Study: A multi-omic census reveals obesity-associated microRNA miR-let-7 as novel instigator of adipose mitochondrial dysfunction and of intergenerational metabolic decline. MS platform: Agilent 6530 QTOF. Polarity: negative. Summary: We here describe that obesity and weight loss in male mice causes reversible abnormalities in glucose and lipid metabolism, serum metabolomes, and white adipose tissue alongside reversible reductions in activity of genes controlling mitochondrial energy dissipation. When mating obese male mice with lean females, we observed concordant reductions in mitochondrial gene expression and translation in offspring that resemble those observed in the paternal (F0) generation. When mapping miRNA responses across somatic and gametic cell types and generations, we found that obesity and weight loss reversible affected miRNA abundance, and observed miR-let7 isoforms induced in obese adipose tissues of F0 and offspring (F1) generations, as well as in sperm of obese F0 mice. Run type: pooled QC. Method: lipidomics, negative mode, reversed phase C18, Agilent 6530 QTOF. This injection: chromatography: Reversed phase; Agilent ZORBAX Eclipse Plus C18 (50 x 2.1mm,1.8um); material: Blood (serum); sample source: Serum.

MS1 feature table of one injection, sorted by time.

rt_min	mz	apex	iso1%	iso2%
7.52	256.236	1.1e3	-	-
7.52	59.077	1.9e3	-	-
7.53	465.307	1.2e3	-	-
7.53	654.581	9.0e2	-	-
7.53	353.201	1.3e3	-	-
7.53	119.155	1.1e3	-	-
7.53	59.097	9.5e2	-	-
7.54	644.578	1.5e3	-	-
7.54	197.049	1.2e3	-	-
7.54	720.575	1.2e3	56	-
7.54	101.000	1.1e3	-	-
7.54	277.184	1.0e3	-	-
7.54	389.290	9.8e2	-	-
7.54	728.629	1.5e3	-	-
7.54	606.582	1.0e3	-	-
7.54	283.030	9.8e2	-	-
7.54	703.604	9.1e2	-	-
7.55	703.597	1.1e3	-	-
7.56	754.652	1.1e3	61	-
7.56	642.558	2.1e3	51	-
7.56	824.609	1.1e3	60	33
7.56	305.217	1.0e3	-	-
7.57	726.651	2.1e3	-	-
7.57	309.175	1.3e3	-	-
7.57	669.593	1.4e3	-	-
7.57	300.010	1.2e3	-	-
7.59	209.004	1.3e3	-	-
7.59	121.032	1.1e3	-	-
7.61	265.150	1.3e3	-	-
7.62	423.419	1.2e3	-	-
7.62	421.159	1.2e3	-	-
7.62	59.098	1.1e3	-	-
7.63	668.587	1.9e3	65	57
7.63	971.670	1.8e3	-	-
7.63	695.604	1.1e3	-	-
7.64	155.000	1.1e3	-	-
7.64	808.626	1.0e3	62	-
7.64	358.999	9.0e2	-	-
7.65	283.032	1.1e3	-	-
7.65	223.141	1.1e3	-	-
7.65	901.715	1.4e3	39	-
7.65	892.688	1.2e3	-	-
7.65	119.154	1.1e3	-	-
7.65	456.995	1.1e3	-	-
7.65	856.687	1.4e3	-	-
7.65	217.123	1.4e3	-	-
7.65	926.681	1.3e3	-	-
7.65	930.724	1.2e3	70	-
7.65	362.982	1.0e3	-	-
7.66	746.593	1.1e3	71	-
7.67	422.133	1.1e3	-	-
7.67	113.072	1.3e3	-	-
7.68	382.011	9.0e2	-	-
7.68	248.961	1.5e3	-	-
7.68	359.000	9.1e2	-	-
7.69	971.666	1.2e3	-	-
7.69	984.742	1.7e3	67	-
7.69	59.098	1.0e3	-	-
7.69	400.146	1.1e3	-	-
7.71	300.010	9.5e2	-	-
7.71	1034.331	9.9e2	-	-
7.71	197.049	9.2e2	-	-
7.72	446.206	9.2e2	-	-
7.73	960.740	1.4e3	72	-
7.73	376.101	9.6e2	-	-
7.74	715.037	1.3e3	-	-
7.74	197.049	9.8e2	-	-
7.74	422.139	9.0e2	-	-
7.74	341.110	1.0e3	-	-
7.75	619.018	9.5e2	-	-
7.75	822.642	9.3e2	62	-
7.76	388.030	1.2e3	-	-
7.76	668.598	1.1e3	-	-
7.76	277.188	9.8e2	-	-
7.76	101.003	1.3e3	-	-
7.77	744.626	1.1e3	-	-
7.77	359.001	9.0e2	-	-
7.77	113.072	1.3e3	-	-
7.78	489.281	1.0e3	-	-
7.79	465.306	1.2e3	43	-
7.79	709.651	2.0e3	-	-
7.79	265.147	2.0e3	-	-
7.79	689.605	1.5e3	-	-
7.80	716.621	9.3e2	-	-
7.80	422.131	1.2e3	-	-
7.80	742.651	1.1e3	54	-
7.81	690.602	1.2e3	-	-
7.81	532.472	2.0e3	-	-
7.81	767.620	1.8e3	-	-
7.81	279.233	1.5e3	-	-
7.81	473.398	1.5e3	30	-
7.81	1010.756	1.4e3	83	28
7.81	715.624	1.5e3	-	-
7.81	291.199	1.2e3	-	-
7.81	353.204	1.1e3	-	-
7.81	579.397	1.0e3	-	-
7.82	987.762	1.1e3	56	-
7.82	282.252	9.7e2	-	-
7.82	744.634	9.0e2	-	-
7.82	808.621	9.9e2	64	-
7.83	986.758	1.5e3	-	-
7.84	256.237	1.3e3	-	-
7.84	277.184	1.2e3	-	-
7.84	155.001	1.1e3	-	-
7.84	220.997	9.4e2	-	-
7.84	668.611	1.3e3	-	-
7.85	660.578	1.1e3	-	-
7.85	456.999	1.0e3	-	-
7.85	400.144	9.9e2	-	-
7.85	736.609	9.2e2	-	-
7.85	219.003	9.0e2	-	-
7.86	681.904	1.3e3	-	-
7.86	714.641	9.2e2	-	-
7.87	446.206	9.5e2	-	-
7.87	121.032	9.3e2	-	-
7.88	300.012	1.2e3	-	-
7.89	59.077	2.1e3	-	-
7.90	738.658	1.4e3	-	-
7.91	155.001	9.8e2	-	-
7.91	113.073	1.2e3	-	-
7.91	59.098	1.1e3	-	-
7.91	119.156	1.1e3	-	-
7.93	1647.988	1.0e3	38	-
7.93	737.647	2.0e3	-	-
7.93	305.215	1.3e3	-	-
7.93	805.986	1.1e3	-	-
7.94	613.000	1.0e3	-	-
7.95	300.010	1.2e3	-	-
7.95	101.002	9.6e2	-	-
7.95	283.032	1.2e3	-	-
7.96	686.595	1.1e3	-	-
7.96	464.011	1.0e3	-	-
7.96	530.995	9.6e2	-	-
7.97	353.203	1.1e3	-	-
7.97	219.004	9.7e2	-	-
7.98	277.183	9.7e2	-	-
7.98	389.292	9.2e2	-	-
7.99	791.023	1.2e3	34	-
7.99	223.141	1.2e3	-	-
8.00	100.999	9.2e2	-	-
8.00	362.980	9.2e2	-	-
8.00	703.004	1.4e3	-	-
8.01	309.177	9.6e2	-	-
8.01	470.029	1.0e3	-	-
8.01	203.025	9.1e2	-	-
8.01	538.998	1.3e3	-	-
8.01	217.123	1.2e3	-	-
8.01	160.975	1.1e3	-	-
8.03	283.034	1.2e3	-	-
8.03	138.020	9.1e2	-	-
8.03	400.150	1.1e3	-	-
8.03	1034.324	1.0e3	-	-
8.03	382.013	9.9e2	-	-
8.03	341.110	1.1e3	-	-
8.04	197.962	1.1e3	-	-
8.04	209.006	1.2e3	-	-
8.05	155.002	1.3e3	-	-
8.05	300.009	1.3e3	-	-
8.05	305.213	1.1e3	-	-
8.05	269.085	9.8e2	-	-
8.05	455.013	1.6e3	-	-
8.05	59.077	1.9e3	-	-
8.06	248.961	1.4e3	-	-
8.06	421.155	1.0e3	-	-
8.06	309.175	1.4e3	-	-
8.07	722.664	1.3e3	-	-
8.07	659.590	1.2e3	-	-
8.07	321.001	1.0e3	-	-
8.07	736.621	1.3e3	-	-
8.07	283.030	1.1e3	-	-
8.07	362.985	9.2e2	-	-
8.09	422.132	1.3e3	-	-
8.10	664.624	1.1e3	-	-
8.10	269.089	9.8e2	-	-
8.11	668.642	1.1e3	-	-
8.11	335.033	9.1e2	-	-
8.11	283.033	1.2e3	-	-
8.12	121.031	9.3e2	-	-
8.12	710.641	1.1e3	-	-
8.12	1034.332	9.8e2	-	-
8.12	337.231	9.7e2	-	-
8.12	358.999	9.3e2	-	-
8.13	704.615	1.9e3	-	-
8.13	730.639	1.3e3	-	-
8.13	728.660	1.8e3	-	-
8.13	756.667	1.2e3	51	-
8.13	113.074	1.2e3	-	-
8.14	464.016	1.0e3	-	-
8.14	826.626	1.1e3	-	-
8.14	160.976	9.3e2	-	-
8.14	179.056	9.1e2	-	-
8.15	300.011	1.4e3	-	-
8.15	786.675	9.9e2	-	-
8.15	669.004	9.2e2	-	-
8.16	531.002	9.4e2	-	-
8.16	712.638	1.0e3	-	-
8.17	681.622	9.8e2	-	-
8.17	752.676	2.2e3	53	-
8.17	673.590	1.1e3	-	-
8.17	376.102	9.9e2	-	-
8.18	101.000	1.0e3	-	-
8.18	121.031	9.4e2	-	-
8.18	1012.773	1.9e3	-	-
8.18	724.647	1.5e3	74	-
8.19	217.123	1.3e3	-	-
8.19	283.029	1.1e3	-	-
8.19	203.030	9.5e2	-	-
8.20	119.155	1.0e3	-	-
8.20	341.111	9.2e2	-	-
8.20	633.035	2.1e3	24	-
8.20	538.998	1.5e3	-	-
8.20	1013.776	1.2e3	-	-
8.20	305.216	1.1e3	-	-
8.22	988.774	1.9e3	72	36
8.23	300.008	1.3e3	-	-
8.23	283.033	1.1e3	-	-
8.24	446.203	1.3e3	-	-
8.25	248.963	1.6e3	-	-
8.25	785.005	9.6e2	-	-
8.25	220.998	9.0e2	-	-
8.25	160.976	1.2e3	-	-
8.25	119.156	1.1e3	-	-
8.26	449.000	1.1e3	-	-
8.26	306.025	1.6e3	-	-
8.27	422.132	1.3e3	-	-
8.27	421.154	1.2e3	-	-
8.27	309.174	1.2e3	-	-
8.27	277.182	9.8e2	-	-
8.28	470.033	1.0e3	-	-
8.28	217.121	1.4e3	-	-
8.28	285.182	1.3e3	-	-
8.28	113.073	1.2e3	-	-
8.29	358.995	1.3e3	-	-
8.29	283.031	1.3e3	-	-
8.29	119.155	1.1e3	-	-
8.29	337.229	9.2e2	-	-
8.29	277.184	9.0e2	-	-
8.30	276.992	1.5e3	-	-
8.30	444.983	1.0e3	-	-
8.31	59.101	1.1e3	-	-
8.31	1014.789	1.0e3	-	-
8.31	400.148	9.8e2	-	-
8.32	197.050	1.2e3	-	-
8.32	613.003	1.1e3	-	-
8.32	1034.331	1.0e3	-	-
8.32	321.004	9.7e2	-	-
8.32	174.003	9.5e2	-	-
8.33	737.683	1.0e3	-	-
8.33	421.160	1.0e3	-	-
8.34	59.098	1.1e3	-	-
8.34	223.140	1.3e3	-	-
8.35	358.999	1.0e3	-	-
8.35	376.102	1.0e3	-	-
8.36	101.005	1.2e3	-	-
8.36	113.072	1.3e3	-	-
8.37	736.681	1.7e3	-	-
8.38	341.109	1.2e3	-	-
8.39	353.203	1.2e3	-	-
8.39	376.104	9.5e2	-	-
8.39	280.979	1.1e3	-	-
8.39	374.992	1.6e3	-	-
8.39	101.000	1.1e3	-	-
8.40	225.019	9.5e2	-	-
8.40	531.007	9.2e2	-	-
8.40	382.013	1.2e3	-	-
8.40	269.087	1.1e3	-	-
8.40	282.252	9.4e2	-	-
8.41	697.651	1.6e3	31	-
8.41	680.647	1.2e3	-	-
8.41	422.129	1.2e3	-	-
8.41	446.207	1.1e3	-	-
8.41	113.071	1.4e3	-	-
8.41	160.976	9.4e2	-	-
8.41	440.998	9.2e2	-	-
8.42	794.652	9.6e2	55	-
8.42	297.083	9.1e2	-	-
8.43	101.004	1.2e3	-	-
8.43	223.139	1.3e3	-	-
8.44	740.674	1.7e3	52	28
8.44	341.111	1.1e3	-	-
8.47	256.237	1.1e3	-	-
8.47	321.002	1.0e3	-	-
8.47	291.199	1.1e3	-	-
8.48	59.098	1.1e3	-	-
8.48	470.030	9.6e2	-	-
8.48	531.002	9.5e2	-	-
8.48	150.999	9.4e2	-	-
8.50	253.215	1.3e3	-	-
8.50	695.003	9.5e2	-	-
8.50	269.090	9.1e2	-	-
8.51	956.978	9.6e2	-	-
8.51	283.031	1.4e3	-	-
8.51	619.018	1.3e3	-	-
8.51	710.020	9.9e2	-	-
8.51	531.468	1.3e3	-	-
8.53	464.016	9.9e2	-	-
8.53	219.007	9.7e2	-	-
8.53	253.033	9.1e2	-	-
8.54	374.993	1.6e3	-	-
8.54	305.216	1.1e3	-	-
8.54	358.997	1.1e3	-	-
8.55	306.027	2.0e3	-	-
8.55	155.002	1.3e3	-	-
8.56	217.122	1.5e3	-	-
8.56	223.139	1.3e3	-	-
8.56	59.099	1.1e3	-	-
8.56	305.166	9.4e2	-	-
8.56	785.006	9.3e2	-	-
8.57	253.217	1.6e3	24	-
8.57	444.985	1.1e3	-	-
8.57	546.021	9.1e2	-	-
8.58	353.202	1.1e3	-	-
8.59	59.077	2.0e3	-	-
8.59	276.994	1.6e3	-	-
8.60	358.997	1.3e3	-	-
8.61	321.003	1.1e3	-	-
8.61	374.991	1.5e3	-	-
8.61	309.176	1.1e3	-	-
8.61	421.161	1.0e3	-	-
8.62	537.016	1.5e3	-	-
8.62	59.099	1.2e3	-	-
8.63	118.970	1.1e3	-	-
8.63	341.112	1.1e3	-	-
8.63	297.083	9.2e2	-	-
8.63	202.030	9.1e2	-	-
8.63	465.307	1.4e3	-	-
8.64	113.072	1.4e3	-	-
8.65	353.204	1.0e3	-	-
8.66	724.680	2.1e3	50	-
8.66	276.992	1.5e3	-	-
8.66	309.172	9.8e2	-	-
8.66	159.076	9.6e2	-	-
8.66	403.005	1.1e3	-	-
8.66	358.995	1.1e3	-	-
8.67	567.011	9.4e2	-	-
8.68	59.098	1.1e3	-	-
8.68	692.655	1.1e3	-	-
8.68	160.976	9.9e2	-	-
8.68	485.006	9.7e2	-	-
8.69	711.665	1.8e3	-	-
8.69	155.002	1.1e3	-	-
8.69	389.290	9.9e2	-	-
8.70	305.214	1.2e3	-	-
8.70	223.141	1.2e3	-	-
8.70	454.117	9.2e2	-	-
8.70	447.035	9.0e2	-	-
8.71	276.993	1.3e3	-	-
8.71	119.155	1.2e3	-	-
8.71	358.999	1.2e3	-	-
8.71	764.640	9.4e2	-	-
8.72	722.665	1.9e3	58	-
8.72	253.217	1.5e3	-	-
8.72	694.667	1.3e3	-	-
8.73	283.029	1.2e3	-	-
8.73	59.097	1.1e3	-	-
8.73	785.007	9.0e2	-	-
8.73	805.988	1.5e3	-	-
8.73	101.000	1.3e3	-	-
8.73	808.662	1.1e3	57	-
8.73	983.007	1.1e3	-	-
8.73	965.994	9.6e2	-	-
8.73	499.171	9.2e2	-	-
8.74	291.197	1.2e3	-	-
8.74	321.002	1.1e3	-	-
8.74	780.706	1.1e3	55	-
8.74	283.033	1.4e3	-	-
8.74	220.998	1.2e3	-	-
8.75	113.074	1.4e3	-	-
8.75	755.694	9.5e2	-	-
8.75	121.031	1.1e3	-	-
8.75	389.292	1.0e3	-	-
8.75	309.173	1.0e3	-	-
8.76	754.691	1.8e3	-	-
8.76	219.007	9.2e2	-	-
8.76	353.201	1.0e3	-	-
8.77	358.996	1.2e3	-	-
8.78	441.004	9.4e2	-	-
8.78	256.239	1.0e3	-	-
8.78	160.975	1.1e3	-	-
8.79	306.027	2.2e3	-	-
8.79	388.030	1.6e3	-	-
8.79	701.021	1.1e3	-	-
8.79	421.156	1.0e3	-	-
8.79	723.668	9.3e2	-	-
8.80	440.999	1.0e3	-	-
8.81	285.181	1.4e3	-	-
8.81	470.033	1.1e3	-	-
8.81	613.003	1.0e3	-	-
8.81	220.998	9.6e2	-	-
8.81	256.235	1.0e3	-	-
8.82	59.077	2.0e3	-	-
8.82	293.177	1.7e3	-	-
8.82	531.002	1.0e3	-	-
8.82	269.090	9.1e2	-	-
8.83	305.218	1.2e3	-	-
8.83	365.027	1.0e3	-	-
8.83	309.177	9.3e2	-	-
8.83	956.975	1.0e3	-	-
8.83	374.994	1.5e3	-	-
8.83	358.998	1.4e3	-	-
